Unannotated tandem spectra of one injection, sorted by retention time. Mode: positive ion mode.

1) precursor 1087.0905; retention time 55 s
m=166.086 h=310, m=366.170 h=58, m=429.168 h=56, m=465.215 h=55, m=690.291 h=57, m=767.154 h=57, m=802.432 h=57, m=922.011 h=1000, m=923.016 h=283, m=923.993 h=107

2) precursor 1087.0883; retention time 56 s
m=120.084 h=52, m=166.082 h=149, m=189.073 h=50, m=326.154 h=58, m=358.110 h=55, m=370.165 h=47, m=406.181 h=54, m=523.234 h=65, m=922.011 h=1000, m=923.006 h=169

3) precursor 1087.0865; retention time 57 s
m=166.085 h=193, m=295.140 h=48, m=342.178 h=63, m=586.277 h=55, m=921.795 h=63, m=922.008 h=1000, m=922.772 h=43, m=923.008 h=236, m=924.004 h=73

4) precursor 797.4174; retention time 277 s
m=173.117 h=175, m=201.103 h=159, m=227.103 h=308, m=229.154 h=329, m=230.153 h=214, m=244.130 h=152, m=254.087 h=154, m=307.176 h=161, m=311.355 h=152, m=317.103 h=156, m=326.207 h=161, m=336.116 h=154, m=344.105 h=195, m=344.179 h=1000, m=345.180 h=372, m=346.147 h=154, m=361.118 h=152, m=394.089 h=188, m=497.259 h=202, m=506.267 h=159, m=722.277 h=159, m=770.399 h=159

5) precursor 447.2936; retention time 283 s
m=79.906 h=133, m=89.019 h=163, m=95.078 h=131, m=122.065 h=146, m=129.104 h=131, m=136.088 h=135, m=165.127 h=148, m=176.046 h=135, m=202.114 h=135, m=211.088 h=163, m=212.142 h=137, m=229.155 h=143, m=244.146 h=141, m=256.771 h=146, m=284.163 h=137, m=292.684 h=141, m=329.018 h=129, m=355.200 h=171, m=378.190 h=135, m=403.656 h=133, m=445.233 h=223, m=447.292 h=1000

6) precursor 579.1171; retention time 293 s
m=89.059 h=145, m=120.077 h=167, m=180.056 h=109, m=182.130 h=111, m=207.054 h=356, m=208.055 h=217, m=225.066 h=304, m=237.031 h=273, m=239.176 h=106, m=244.037 h=132, m=244.135 h=106, m=253.043 h=1000, m=255.045 h=304, m=262.048 h=290, m=263.007 h=185, m=273.054 h=251, m=281.021 h=161, m=299.032 h=237, m=317.044 h=125, m=318.048 h=135, m=373.066 h=121, m=479.771 h=120

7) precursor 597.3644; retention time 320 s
m=126.055 h=132, m=131.009 h=140, m=185.050 h=145, m=201.131 h=138, m=215.142 h=173, m=275.115 h=134, m=279.232 h=134, m=284.750 h=121, m=291.210 h=125, m=307.829 h=147, m=310.062 h=138, m=310.177 h=1000, m=311.178 h=522, m=312.187 h=145, m=322.145 h=143, m=328.185 h=127, m=370.014 h=130, m=382.338 h=149, m=394.096 h=121, m=405.223 h=216, m=467.975 h=136, m=557.302 h=147

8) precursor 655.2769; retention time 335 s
m=121.081 h=115, m=146.969 h=122, m=151.007 h=104, m=154.827 h=109, m=168.111 h=113, m=184.129 h=120, m=260.140 h=104, m=267.122 h=109, m=355.980 h=100, m=390.187 h=111, m=431.029 h=100, m=436.989 h=100, m=437.201 h=104, m=447.069 h=95, m=452.462 h=106, m=508.125 h=97, m=519.181 h=109, m=529.240 h=113, m=545.228 h=108, m=558.256 h=131, m=596.282 h=108, m=655.275 h=1000

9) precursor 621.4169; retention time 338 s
m=120.090 h=111, m=132.003 h=108, m=154.086 h=176, m=236.924 h=97, m=244.045 h=104, m=265.066 h=113, m=269.979 h=115, m=277.074 h=108, m=294.906 h=103, m=316.048 h=103, m=331.214 h=103, m=333.178 h=97, m=413.986 h=111, m=415.963 h=103, m=419.054 h=99, m=439.094 h=117, m=457.873 h=108, m=485.130 h=99, m=533.102 h=99, m=540.010 h=99, m=619.328 h=97, m=621.418 h=1000

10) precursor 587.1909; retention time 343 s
m=86.101 h=85, m=121.064 h=84, m=136.074 h=102, m=160.040 h=82, m=183.148 h=87, m=223.088 h=96, m=231.170 h=80, m=261.055 h=87, m=262.947 h=81, m=304.823 h=85, m=304.944 h=127, m=305.089 h=1000, m=306.098 h=131, m=306.137 h=82, m=308.160 h=123, m=323.103 h=85, m=327.948 h=89, m=330.180 h=87, m=333.167 h=80, m=374.196 h=82, m=469.172 h=98, m=505.100 h=108

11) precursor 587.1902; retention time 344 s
m=51.948 h=112, m=130.959 h=105, m=133.083 h=91, m=138.041 h=100, m=140.071 h=98, m=159.088 h=91, m=171.068 h=91, m=193.091 h=115, m=195.033 h=157, m=224.097 h=98, m=226.162 h=106, m=238.061 h=93, m=280.956 h=95, m=294.998 h=125, m=298.196 h=115, m=305.089 h=1000, m=306.091 h=145, m=370.919 h=95, m=389.010 h=100, m=393.190 h=123, m=459.134 h=103, m=584.263 h=142

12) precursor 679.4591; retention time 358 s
m=136.917 h=142, m=162.048 h=166, m=168.140 h=157, m=169.012 h=140, m=192.992 h=189, m=210.007 h=137, m=247.017 h=180, m=256.851 h=148, m=271.218 h=131, m=298.676 h=142, m=316.002 h=137, m=338.230 h=131, m=380.168 h=140, m=403.018 h=151, m=406.894 h=198, m=425.233 h=174, m=442.211 h=142, m=453.180 h=142, m=493.025 h=151, m=510.143 h=148, m=650.887 h=137, m=679.461 h=1000

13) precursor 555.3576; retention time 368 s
m=113.123 h=150, m=119.089 h=150, m=140.068 h=467, m=157.046 h=133, m=169.028 h=178, m=227.174 h=133, m=263.137 h=135, m=266.287 h=161, m=269.143 h=152, m=270.185 h=610, m=271.188 h=271, m=284.204 h=145, m=286.181 h=1000, m=287.182 h=222, m=391.980 h=135, m=411.232 h=238, m=427.249 h=143, m=437.147 h=150, m=437.196 h=264, m=438.196 h=180, m=465.262 h=140, m=515.081 h=150

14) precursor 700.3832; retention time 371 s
m=115.078 h=46, m=185.117 h=42, m=284.201 h=51, m=286.180 h=1000, m=287.183 h=234, m=323.020 h=47, m=437.192 h=141, m=438.189 h=128, m=439.199 h=49, m=473.340 h=42, m=641.175 h=40

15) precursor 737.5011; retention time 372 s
m=103.034 h=116, m=172.989 h=101, m=210.794 h=87, m=233.178 h=76, m=233.205 h=87, m=251.082 h=81, m=323.261 h=79, m=327.160 h=87, m=437.194 h=623, m=437.247 h=86, m=437.778 h=89, m=438.197 h=143, m=440.920 h=84, m=453.158 h=102, m=496.966 h=99, m=510.938 h=92, m=543.030 h=84, m=583.139 h=79, m=607.133 h=77, m=665.667 h=94, m=717.386 h=86, m=737.504 h=1000

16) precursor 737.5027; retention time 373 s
m=155.000 h=150, m=177.137 h=162, m=197.134 h=162, m=238.125 h=169, m=247.083 h=187, m=260.956 h=164, m=295.115 h=178, m=297.085 h=143, m=300.080 h=166, m=307.151 h=129, m=331.016 h=141, m=376.280 h=194, m=405.408 h=159, m=437.196 h=536, m=438.199 h=325, m=453.211 h=129, m=532.603 h=157, m=533.342 h=159, m=543.420 h=126, m=559.398 h=148, m=650.381 h=124, m=737.501 h=1000

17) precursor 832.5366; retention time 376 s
m=292.167 h=851, m=293.170 h=187, m=294.182 h=1000, m=295.185 h=218, m=310.177 h=75, m=312.195 h=55, m=563.360 h=67

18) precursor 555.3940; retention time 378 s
m=159.069 h=47, m=270.187 h=377, m=271.191 h=48, m=272.201 h=546, m=273.205 h=106, m=274.209 h=51, m=284.201 h=1000, m=285.205 h=238, m=286.209 h=63, m=288.196 h=274

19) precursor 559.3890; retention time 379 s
m=270.185 h=447, m=270.224 h=48, m=271.187 h=115, m=272.201 h=891, m=273.204 h=190, m=274.206 h=43, m=284.201 h=65, m=285.199 h=129, m=288.195 h=1000, m=289.199 h=208, m=292.165 h=314, m=294.185 h=82, m=310.173 h=54

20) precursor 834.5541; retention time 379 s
m=272.202 h=50, m=292.166 h=540, m=293.169 h=103, m=294.183 h=1000, m=295.185 h=173, m=312.192 h=45, m=564.358 h=46, m=565.373 h=50

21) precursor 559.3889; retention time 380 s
m=270.120 h=41, m=270.186 h=382, m=271.188 h=97, m=272.199 h=1000, m=273.203 h=267, m=284.201 h=60, m=285.201 h=70, m=288.196 h=817, m=289.198 h=158, m=292.168 h=230, m=292.209 h=65, m=294.179 h=136, m=310.188 h=46, m=330.213 h=42

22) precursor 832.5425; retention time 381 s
m=270.184 h=45, m=272.197 h=176, m=273.205 h=65, m=288.194 h=92, m=292.168 h=453, m=293.171 h=110, m=293.206 h=41, m=294.181 h=1000, m=294.250 h=61, m=295.185 h=64, m=312.195 h=51, m=561.353 h=67, m=561.869 h=57, m=563.358 h=323, m=564.361 h=80, m=565.374 h=343, m=566.374 h=81

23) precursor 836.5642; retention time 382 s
m=59.920 h=55, m=91.994 h=59, m=115.038 h=53, m=135.007 h=65, m=217.127 h=57, m=272.198 h=79, m=287.305 h=77, m=292.165 h=247, m=292.211 h=69, m=293.168 h=93, m=294.182 h=1000, m=295.186 h=235, m=299.216 h=58, m=312.200 h=64, m=313.193 h=56, m=317.038 h=54, m=563.355 h=83, m=565.369 h=73, m=565.422 h=73, m=611.451 h=57, m=617.710 h=61, m=620.500 h=63

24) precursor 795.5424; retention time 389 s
m=106.114 h=96, m=162.048 h=144, m=245.055 h=135, m=305.097 h=125, m=314.072 h=140, m=325.870 h=104, m=340.247 h=108, m=357.414 h=133, m=380.230 h=137, m=394.186 h=100, m=440.907 h=92, m=479.044 h=152, m=488.001 h=171, m=526.777 h=102, m=593.379 h=98, m=603.064 h=106, m=625.168 h=94, m=643.190 h=138, m=648.029 h=119, m=680.997 h=104, m=791.581 h=98, m=795.541 h=1000

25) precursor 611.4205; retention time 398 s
m=62.044 h=152, m=172.074 h=120, m=176.067 h=152, m=193.871 h=122, m=226.120 h=136, m=229.161 h=117, m=286.043 h=129, m=298.182 h=131, m=298.217 h=1000, m=299.215 h=152, m=299.261 h=156, m=314.210 h=851, m=318.185 h=168, m=320.201 h=188, m=372.920 h=145, m=382.144 h=124, m=423.031 h=145, m=445.956 h=133, m=447.141 h=120, m=447.948 h=126, m=451.219 h=126, m=584.436 h=120

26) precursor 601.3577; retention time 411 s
m=119.944 h=103, m=170.179 h=122, m=211.130 h=407, m=215.977 h=105, m=217.141 h=141, m=227.158 h=112, m=244.163 h=103, m=267.158 h=240, m=273.209 h=103, m=314.219 h=110, m=315.879 h=165, m=318.193 h=158, m=357.190 h=133, m=360.193 h=110, m=368.942 h=110, m=388.845 h=127, m=445.104 h=129, m=449.249 h=118, m=452.038 h=112, m=464.931 h=118, m=465.051 h=127, m=601.357 h=1000

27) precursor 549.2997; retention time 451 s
m=63.096 h=64, m=89.059 h=46, m=104.993 h=154, m=133.023 h=54, m=138.143 h=49, m=149.016 h=66, m=169.050 h=62, m=195.766 h=50, m=202.023 h=59, m=206.987 h=51, m=215.091 h=107, m=233.111 h=112, m=234.116 h=93, m=266.138 h=46, m=301.900 h=48, m=357.106 h=54, m=379.170 h=1000, m=379.460 h=64, m=380.170 h=227, m=381.172 h=104, m=407.198 h=62, m=549.294 h=63

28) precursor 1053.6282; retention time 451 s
m=169.019 h=42, m=305.125 h=44, m=379.167 h=119, m=459.712 h=47, m=527.315 h=59, m=549.299 h=1000, m=550.302 h=223, m=551.300 h=60, m=561.293 h=55, m=834.521 h=47, m=892.271 h=46

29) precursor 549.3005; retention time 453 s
m=104.993 h=154, m=121.061 h=133, m=134.998 h=128, m=169.009 h=142, m=212.987 h=142, m=221.135 h=131, m=223.066 h=138, m=233.069 h=142, m=233.118 h=248, m=235.131 h=128, m=288.205 h=112, m=297.132 h=145, m=316.257 h=158, m=327.844 h=133, m=353.217 h=154, m=365.153 h=138, m=379.167 h=1000, m=380.168 h=323, m=394.069 h=133, m=462.808 h=140, m=492.293 h=115, m=493.250 h=128

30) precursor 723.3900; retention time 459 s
m=177.013 h=79, m=183.035 h=74, m=223.132 h=98, m=225.096 h=74, m=251.051 h=142, m=252.132 h=93, m=267.180 h=90, m=525.226 h=1000, m=525.327 h=80, m=526.232 h=74, m=527.745 h=95, m=533.359 h=74, m=543.243 h=76, m=551.330 h=90, m=551.498 h=106, m=553.257 h=172, m=554.258 h=85, m=554.322 h=88, m=667.207 h=93, m=685.433 h=361, m=721.388 h=90, m=723.385 h=338

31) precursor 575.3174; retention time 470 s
m=104.991 h=58, m=124.939 h=56, m=176.072 h=76, m=220.175 h=62, m=233.115 h=119, m=235.122 h=71, m=260.130 h=61, m=290.922 h=73, m=292.259 h=64, m=297.230 h=55, m=317.704 h=62, m=332.906 h=55, m=333.178 h=54, m=341.190 h=55, m=351.095 h=66, m=363.210 h=77, m=379.170 h=1000, m=379.224 h=124, m=380.169 h=327, m=381.173 h=72, m=487.317 h=65, m=575.320 h=78

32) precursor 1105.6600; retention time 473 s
m=134.106 h=61, m=184.075 h=64, m=359.229 h=53, m=379.172 h=55, m=431.273 h=60, m=466.022 h=53, m=505.253 h=60, m=553.336 h=104, m=571.300 h=61, m=572.427 h=62, m=573.304 h=81, m=575.316 h=1000, m=575.407 h=106, m=576.123 h=62, m=576.320 h=677, m=577.327 h=141, m=588.321 h=56, m=695.188 h=66, m=755.372 h=51, m=936.179 h=50, m=1012.077 h=48, m=1105.646 h=58

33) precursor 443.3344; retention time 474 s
m=81.071 h=99, m=95.049 h=146, m=123.121 h=165, m=135.083 h=135, m=149.022 h=146, m=161.015 h=101, m=162.048 h=107, m=177.015 h=141, m=195.130 h=103, m=233.105 h=101, m=240.194 h=101, m=253.171 h=120, m=283.264 h=186, m=284.269 h=375, m=299.137 h=116, m=340.321 h=317, m=340.387 h=111, m=341.327 h=199, m=342.333 h=111, m=401.256 h=96, m=440.404 h=261, m=443.332 h=1000

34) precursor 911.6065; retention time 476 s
m=228.076 h=72, m=254.823 h=70, m=297.996 h=79, m=356.074 h=72, m=379.219 h=72, m=381.262 h=83, m=408.266 h=74, m=413.254 h=73, m=479.193 h=87, m=495.823 h=85, m=508.815 h=81, m=541.160 h=86, m=553.213 h=73, m=553.334 h=1000, m=553.540 h=77, m=554.334 h=483, m=554.391 h=127, m=555.340 h=132, m=555.806 h=73, m=575.318 h=79, m=770.426 h=73, m=908.724 h=72

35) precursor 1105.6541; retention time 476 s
m=176.088 h=90, m=343.220 h=88, m=379.164 h=101, m=380.160 h=92, m=456.232 h=99, m=461.662 h=92, m=535.482 h=113, m=553.337 h=94, m=557.264 h=92, m=559.670 h=116, m=562.481 h=109, m=574.658 h=111, m=575.316 h=1000, m=576.317 h=332, m=645.289 h=94, m=673.285 h=111, m=749.402 h=126, m=858.296 h=101, m=980.177 h=92, m=1086.548 h=105, m=1089.342 h=92, m=1091.948 h=94

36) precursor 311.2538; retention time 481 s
m=117.068 h=147, m=118.066 h=97, m=130.066 h=91, m=135.002 h=89, m=146.058 h=221, m=147.073 h=141, m=159.068 h=104, m=162.053 h=93, m=174.056 h=214, m=175.063 h=1000, m=176.955 h=100, m=183.070 h=110, m=186.056 h=167, m=188.066 h=145, m=188.214 h=119, m=189.000 h=87, m=189.079 h=89, m=212.109 h=134, m=224.105 h=100, m=272.192 h=119, m=309.331 h=97, m=311.257 h=104

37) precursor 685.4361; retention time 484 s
m=86.096 h=125, m=123.040 h=111, m=123.078 h=96, m=132.103 h=92, m=137.136 h=98, m=139.073 h=92, m=177.119 h=92, m=196.864 h=122, m=198.860 h=105, m=199.180 h=146, m=208.070 h=103, m=311.289 h=89, m=329.242 h=87, m=423.964 h=111, m=495.174 h=96, m=502.705 h=89, m=507.369 h=96, m=524.358 h=87, m=553.429 h=120, m=577.126 h=89, m=579.181 h=122, m=685.435 h=1000

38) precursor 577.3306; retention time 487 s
m=104.992 h=299, m=107.089 h=85, m=149.016 h=72, m=205.081 h=75, m=215.100 h=139, m=215.140 h=69, m=216.126 h=88, m=237.184 h=84, m=243.130 h=77, m=261.142 h=129, m=303.156 h=75, m=378.144 h=94, m=379.170 h=1000, m=379.254 h=92, m=380.173 h=250, m=380.234 h=74, m=407.199 h=685, m=407.258 h=84, m=408.205 h=363, m=410.241 h=87, m=530.329 h=78, m=577.323 h=263

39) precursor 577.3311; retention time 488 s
m=104.899 h=98, m=104.994 h=91, m=136.077 h=82, m=149.017 h=174, m=149.131 h=93, m=195.138 h=74, m=215.104 h=82, m=224.202 h=79, m=242.117 h=72, m=258.172 h=72, m=261.141 h=100, m=284.166 h=86, m=306.703 h=80, m=318.222 h=79, m=365.707 h=75, m=379.169 h=1000, m=379.217 h=69, m=380.169 h=236, m=381.177 h=273, m=391.027 h=72, m=407.198 h=464, m=408.203 h=183

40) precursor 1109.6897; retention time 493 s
m=379.170 h=42, m=571.316 h=66, m=577.330 h=1000, m=578.335 h=393, m=578.388 h=51, m=579.332 h=122, m=580.336 h=69, m=582.285 h=40

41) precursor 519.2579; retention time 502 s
m=97.064 h=128, m=143.093 h=151, m=147.124 h=172, m=193.083 h=142, m=216.913 h=137, m=220.037 h=128, m=240.268 h=140, m=251.246 h=130, m=254.103 h=128, m=259.055 h=116, m=307.111 h=119, m=329.166 h=128, m=363.172 h=174, m=364.181 h=146, m=393.367 h=119, m=406.265 h=135, m=455.083 h=137, m=470.439 h=130, m=490.332 h=119, m=499.265 h=135, m=517.356 h=119, m=519.263 h=1000

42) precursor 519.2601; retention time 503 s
m=130.997 h=31, m=167.092 h=34, m=187.032 h=32, m=210.044 h=38, m=210.093 h=34, m=251.041 h=30, m=252.047 h=33, m=307.114 h=133, m=307.167 h=27, m=350.231 h=34, m=353.277 h=30, m=363.171 h=112, m=364.185 h=45, m=379.239 h=27, m=391.236 h=31, m=400.046 h=31, m=419.225 h=35, m=476.204 h=31, m=504.966 h=34, m=517.342 h=32, m=517.475 h=27, m=519.260 h=1000

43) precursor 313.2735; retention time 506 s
m=45.956 h=125, m=85.100 h=133, m=105.884 h=139, m=106.067 h=93, m=118.090 h=121, m=130.068 h=127, m=135.048 h=137, m=146.061 h=141, m=147.069 h=322, m=152.096 h=109, m=161.052 h=149, m=163.056 h=111, m=174.053 h=376, m=174.916 h=93, m=175.062 h=1000, m=176.065 h=181, m=177.094 h=107, m=186.054 h=115, m=188.072 h=431, m=189.075 h=342, m=202.082 h=221, m=313.270 h=95

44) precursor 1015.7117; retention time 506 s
m=353.266 h=98, m=685.436 h=1000, m=686.437 h=479, m=687.446 h=141

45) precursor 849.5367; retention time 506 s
m=145.083 h=76, m=187.992 h=43, m=240.135 h=40, m=313.273 h=56, m=350.253 h=117, m=350.757 h=112, m=353.266 h=80, m=359.240 h=45, m=447.388 h=41, m=491.106 h=46, m=515.883 h=40, m=516.832 h=48, m=519.259 h=1000, m=520.266 h=337, m=520.334 h=47, m=521.271 h=78

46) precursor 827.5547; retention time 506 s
m=162.908 h=54, m=353.264 h=220, m=354.267 h=65, m=497.278 h=1000, m=497.344 h=95, m=498.282 h=240, m=499.288 h=70, m=575.492 h=44

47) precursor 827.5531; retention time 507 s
m=80.948 h=58, m=122.987 h=52, m=155.144 h=53, m=165.925 h=43, m=237.812 h=43, m=247.241 h=46, m=306.891 h=46, m=351.329 h=41, m=353.265 h=162, m=354.266 h=88, m=493.321 h=42, m=497.279 h=1000, m=497.361 h=51, m=498.283 h=332, m=499.046 h=44, m=499.287 h=73, m=516.137 h=48, m=519.258 h=52, m=523.488 h=42, m=575.593 h=49, m=577.513 h=44, m=607.388 h=42

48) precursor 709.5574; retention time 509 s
m=99.046 h=105, m=123.853 h=116, m=135.067 h=134, m=138.054 h=98, m=193.138 h=118, m=275.111 h=104, m=345.334 h=100, m=353.265 h=842, m=354.264 h=517, m=375.150 h=107, m=375.185 h=123, m=377.303 h=176, m=378.325 h=153, m=379.280 h=1000, m=379.334 h=142, m=380.287 h=327, m=381.279 h=127, m=449.367 h=98, m=505.234 h=102, m=552.320 h=112, m=607.398 h=100, m=706.544 h=98

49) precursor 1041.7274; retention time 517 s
m=109.108 h=145, m=116.074 h=112, m=162.053 h=116, m=198.975 h=138, m=307.275 h=114, m=374.361 h=136, m=376.311 h=123, m=376.362 h=125, m=377.252 h=123, m=378.264 h=125, m=379.297 h=186, m=380.287 h=136, m=390.851 h=132, m=466.665 h=125, m=477.007 h=138, m=603.362 h=149, m=651.126 h=121, m=654.325 h=127, m=657.191 h=116, m=685.435 h=1000, m=686.439 h=340, m=687.440 h=272

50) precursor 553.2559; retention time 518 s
m=80.949 h=172, m=83.083 h=136, m=121.064 h=129, m=125.135 h=144, m=154.078 h=129, m=174.031 h=120, m=207.880 h=167, m=211.083 h=148, m=216.126 h=120, m=311.292 h=122, m=315.169 h=132, m=333.040 h=132, m=340.320 h=196, m=354.856 h=153, m=399.824 h=117, m=409.803 h=134, m=417.342 h=134, m=419.181 h=234, m=479.204 h=122, m=489.294 h=136, m=550.687 h=139, m=553.253 h=1000

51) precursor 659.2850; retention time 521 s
m=90.977 h=119, m=155.077 h=136, m=184.069 h=116, m=195.099 h=110, m=201.117 h=116, m=329.216 h=134, m=337.974 h=127, m=371.160 h=116, m=380.125 h=114, m=383.154 h=127, m=391.299 h=112, m=439.196 h=169, m=495.269 h=494, m=496.276 h=246, m=505.126 h=112, m=519.267 h=132, m=524.334 h=110, m=549.486 h=127, m=551.324 h=519, m=551.386 h=112, m=607.393 h=347, m=659.283 h=1000

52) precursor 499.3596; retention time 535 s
m=84.082 h=139, m=90.975 h=89, m=93.069 h=101, m=146.026 h=81, m=163.110 h=97, m=167.072 h=101, m=204.063 h=99, m=215.102 h=79, m=225.108 h=111, m=243.124 h=97, m=298.079 h=89, m=333.120 h=79, m=335.217 h=81, m=341.242 h=87, m=386.387 h=99, m=389.186 h=82, m=403.257 h=94, m=414.241 h=87, m=446.246 h=102, m=457.503 h=84, m=497.520 h=84, m=499.361 h=1000

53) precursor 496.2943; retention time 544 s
m=95.092 h=49, m=125.097 h=56, m=130.963 h=47, m=133.101 h=47, m=140.065 h=73, m=184.890 h=47, m=195.141 h=60, m=227.087 h=54, m=227.932 h=56, m=302.952 h=51, m=317.000 h=64, m=357.234 h=68, m=364.189 h=51, m=405.388 h=58, m=425.193 h=52, m=444.912 h=59, m=455.282 h=58, m=463.330 h=48, m=493.330 h=50, m=494.196 h=71, m=494.338 h=53, m=496.295 h=1000

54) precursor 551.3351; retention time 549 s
m=88.077 h=52, m=138.087 h=54, m=150.134 h=50, m=164.084 h=54, m=189.186 h=54, m=216.109 h=52, m=239.132 h=52, m=243.131 h=79, m=243.176 h=58, m=298.350 h=51, m=302.215 h=48, m=305.257 h=50, m=314.333 h=47, m=325.179 h=50, m=360.228 h=57, m=414.274 h=52, m=421.185 h=50, m=465.241 h=52, m=522.412 h=53, m=531.910 h=48, m=533.304 h=59, m=551.333 h=1000

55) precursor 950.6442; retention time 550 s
m=152.963 h=47, m=175.043 h=43, m=184.886 h=88, m=196.086 h=40, m=203.131 h=44, m=272.037 h=49, m=284.821 h=42, m=286.179 h=556, m=287.184 h=151, m=288.195 h=1000, m=289.199 h=320, m=290.204 h=44, m=918.140 h=42, m=948.399 h=45

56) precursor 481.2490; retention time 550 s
m=133.065 h=59, m=176.073 h=54, m=186.019 h=78, m=199.132 h=75, m=225.102 h=64, m=239.182 h=56, m=267.073 h=62, m=269.082 h=63, m=275.084 h=134, m=276.076 h=64, m=293.097 h=65, m=323.132 h=67, m=347.788 h=56, m=359.206 h=66, m=366.952 h=59, m=382.168 h=60, m=382.362 h=69, m=400.178 h=73, m=421.210 h=63, m=425.186 h=107, m=426.186 h=59, m=481.249 h=1000

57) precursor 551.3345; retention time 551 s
m=97.064 h=83, m=155.141 h=83, m=193.050 h=79, m=195.099 h=94, m=212.109 h=89, m=243.130 h=120, m=326.008 h=71, m=338.351 h=74, m=381.304 h=70, m=382.304 h=130, m=383.284 h=91, m=401.926 h=81, m=402.177 h=80, m=408.231 h=77, m=415.262 h=106, m=496.254 h=71, m=497.277 h=70, m=527.970 h=74, m=531.346 h=89, m=531.942 h=101, m=542.045 h=70, m=551.339 h=1000

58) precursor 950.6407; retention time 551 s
m=89.990 h=64, m=151.854 h=59, m=156.129 h=62, m=185.895 h=75, m=195.099 h=57, m=226.255 h=58, m=230.035 h=55, m=233.911 h=101, m=237.145 h=63, m=285.183 h=54, m=286.180 h=769, m=288.196 h=1000, m=288.242 h=86, m=289.200 h=357, m=289.243 h=113, m=290.205 h=96, m=293.152 h=73, m=381.297 h=192, m=418.188 h=55, m=461.245 h=69, m=608.409 h=61, m=777.640 h=57

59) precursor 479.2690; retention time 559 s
m=91.055 h=90, m=91.972 h=107, m=95.084 h=109, m=116.051 h=64, m=133.104 h=70, m=197.023 h=74, m=255.137 h=73, m=261.116 h=62, m=268.166 h=60, m=302.147 h=84, m=321.194 h=67, m=340.321 h=73, m=361.021 h=64, m=369.141 h=96, m=386.376 h=107, m=425.221 h=70, m=432.141 h=83, m=448.302 h=67, m=476.404 h=96, m=477.353 h=62, m=477.419 h=64, m=479.270 h=1000

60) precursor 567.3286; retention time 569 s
m=157.104 h=114, m=176.067 h=162, m=184.884 h=107, m=191.022 h=101, m=268.270 h=95, m=282.029 h=122, m=282.276 h=231, m=284.931 h=99, m=291.114 h=117, m=317.124 h=109, m=383.198 h=106, m=414.464 h=94, m=442.404 h=104, m=456.209 h=114, m=511.267 h=1000, m=512.270 h=263, m=512.405 h=101, m=513.283 h=119, m=525.310 h=229, m=526.315 h=97, m=565.617 h=104, m=567.330 h=519

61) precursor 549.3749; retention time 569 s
m=157.084 h=575, m=162.053 h=702, m=175.980 h=734, m=183.103 h=638, m=232.014 h=553, m=242.284 h=670, m=247.111 h=691, m=288.192 h=873, m=292.236 h=553, m=307.184 h=947, m=329.192 h=596, m=351.207 h=724, m=354.995 h=670, m=371.195 h=638, m=389.259 h=830, m=391.197 h=627, m=407.187 h=575, m=407.276 h=713, m=407.303 h=670, m=419.314 h=724, m=439.311 h=617, m=549.370 h=1000

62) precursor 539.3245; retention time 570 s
m=88.077 h=79, m=109.100 h=120, m=117.092 h=112, m=131.072 h=91, m=146.911 h=98, m=148.080 h=107, m=149.022 h=104, m=185.889 h=82, m=241.270 h=114, m=282.320 h=80, m=283.287 h=79, m=284.287 h=112, m=300.328 h=83, m=340.280 h=80, m=381.274 h=83, m=399.195 h=99, m=454.888 h=77, m=477.319 h=80, m=493.365 h=88, m=515.437 h=88, m=537.320 h=101, m=539.324 h=1000

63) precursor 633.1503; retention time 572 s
m=87.044 h=239, m=162.907 h=189, m=216.170 h=212, m=223.062 h=212, m=299.054 h=215, m=301.060 h=290, m=301.224 h=192, m=323.161 h=189, m=355.068 h=199, m=361.031 h=195, m=372.241 h=195, m=379.246 h=296, m=413.157 h=199, m=435.228 h=273, m=436.249 h=296, m=465.206 h=202, m=467.217 h=212, m=591.357 h=246, m=631.397 h=300, m=631.465 h=259, m=631.514 h=195, m=633.147 h=1000

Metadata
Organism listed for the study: Homo sapiens
Acquired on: maXis
Preparation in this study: Isolates grown on Todd Hewitt agar plates, extracted and analyzed by LC-MS on a maXis qTOF.
Sample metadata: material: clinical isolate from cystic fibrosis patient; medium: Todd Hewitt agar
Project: CF Strains Todd Hewitt Agar
